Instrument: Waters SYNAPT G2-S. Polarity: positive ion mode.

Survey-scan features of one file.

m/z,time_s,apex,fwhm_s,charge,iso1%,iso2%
222.9599,306,6.2e2,156,-,-,-
124.9563,306,5.9e2,207,-,-,-
357.8410,306,5.5e2,99,-,-,-
317.8564,306,3.1e2,40,-,-,-
228.8845,306,2.6e2,28,-,-,-
182.9333,306,2.4e2,72,-,-,-
221.1636,306,2.2e2,31,-,-,-
335.8610,306,2.1e2,80,-,-,-
329.8474,306,1.9e2,20,-,-,-
186.9566,306,1.7e2,35,-,-,-
117.9351,311,1.5e3,269,-,-,-
151.0089,311,9.9e2,15,-,-,-
149.9069,311,7.7e2,179,-,-,-
134.0093,311,7.1e2,15,-,-,-
291.8603,311,5.5e2,56,-,-,-
201.8874,311,4.9e2,119,-,-,-
262.8572,311,4.6e2,72,-,-,-
242.8918,311,4.5e2,168,-,-,-
234.8630,311,3.9e2,52,-,-,-
346.9231,311,2.8e2,15,-,-,-
216.9402,311,2.5e2,43,-,-,-
142.9853,311,2.5e2,33,-,-,-
331.8807,311,2.4e2,28,-,-,-
116.9510,311,2.1e2,43,-,-,-
303.8834,311,1.9e2,36,-,-,-
149.9272,311,1.9e2,28,-,-,-
197.9142,314,5.8e2,52,-,-,-
331.2104,314,5.3e2,25,-,-,-
168.9222,314,4.6e2,20,-,-,-
116.9775,314,4.0e2,23,-,-,-
243.8858,314,3.8e2,84,-,-,-
296.9055,314,3.0e2,115,-,-,-
182.0581,314,2.8e2,43,-,-,-
152.9222,314,2.7e2,115,-,-,-
201.9262,314,1.9e2,43,-,-,-
193.9480,314,1.8e2,44,-,-,-
105.9635,314,1.7e2,84,-,-,-
237.9353,318,4.9e2,28,-,-,-
177.9018,318,4.8e2,48,-,-,-
149.0600,318,2.8e2,31,-,-,-
199.9425,318,1.9e2,20,-,-,-
101.9402,322,4.3e2,120,-,-,-
250.9546,322,4.2e2,56,-,-,-
212.8815,322,1.7e2,44,-,-,-
207.9851,322,1.3e2,20,-,-,-
223.9074,326,9.7e2,252,-,-,-
288.9214,326,5.1e2,28,-,-,-
133.9119,326,3.9e2,229,-,-,-
367.8305,326,3.8e2,31,-,-,-
192.9278,326,3.7e2,44,-,-,-
258.8859,326,3.6e2,87,-,-,-
255.8790,326,3.5e2,40,-,-,-
110.0090,326,3.3e2,84,-,-,-
234.9439,326,3.3e2,25,-,-,-
185.8878,326,2.6e2,28,-,-,-
143.9595,326,2.6e2,99,-,-,-
267.9138,326,1.4e2,20,-,-,-
209.9284,330,1.5e3,240,-,-,-
138.9901,330,7.5e2,252,-,-,-
214.9188,330,5.3e2,87,-,-,-
216.9332,330,2.9e2,64,-,-,-
310.9404,330,2.7e2,84,-,-,-
135.0437,330,1.6e2,36,-,-,-
116.9623,330,1.2e2,56,-,-,-
251.9014,334,5.7e2,56,-,-,-
385.8406,334,4.0e2,64,-,-,-
275.8898,334,3.1e2,80,-,-,-
172.8610,334,2.1e2,40,-,-,-
104.0094,334,1.7e2,28,-,-,-
159.9575,339,4.3e2,61,-,-,-
647.6694,339,3.2e2,25,2,99,-
381.0804,339,3.1e2,51,-,-,-
166.0840,339,1.4e2,44,-,-,-
117.9599,342,8.5e2,232,-,-,-
783.5940,342,6.5e2,23,-,-,-
197.9175,342,4.4e2,28,-,-,-
192.9213,342,4.3e2,31,-,-,-
287.9153,342,3.5e2,28,-,-,-
219.8969,342,2.6e2,23,-,-,-
237.1084,342,2.5e2,15,-,-,-
648.3332,345,8.5e2,15,-,-,-
331.2091,345,7.5e2,25,-,-,-
653.1584,345,3.9e2,23,-,-,-
287.9205,345,3.9e2,33,-,-,-
720.5315,350,7.3e2,20,-,-,-
197.9087,350,3.1e2,31,-,-,-
313.8827,350,2.4e2,48,-,-,-
193.9331,350,1.7e2,31,-,-,-
199.1808,354,6.2e2,20,-,-,-
750.3733,358,1.0e3,16,-,-,-
102.9547,358,3.6e2,20,-,-,-
236.1669,358,3.4e2,20,-,-,-
821.8546,370,1.3e3,29,-,-,-
810.3983,379,1.1e3,41,-,-,-
849.8637,387,1.3e3,54,-,-,-
832.5792,391,1.3e3,66,-,-,-
141.9588,391,9.8e2,73,-,-,-
112.9563,396,1.5e3,41,-,-,-
233.0786,396,1.3e3,20,-,-,-
142.9663,396,8.8e2,49,-,-,-
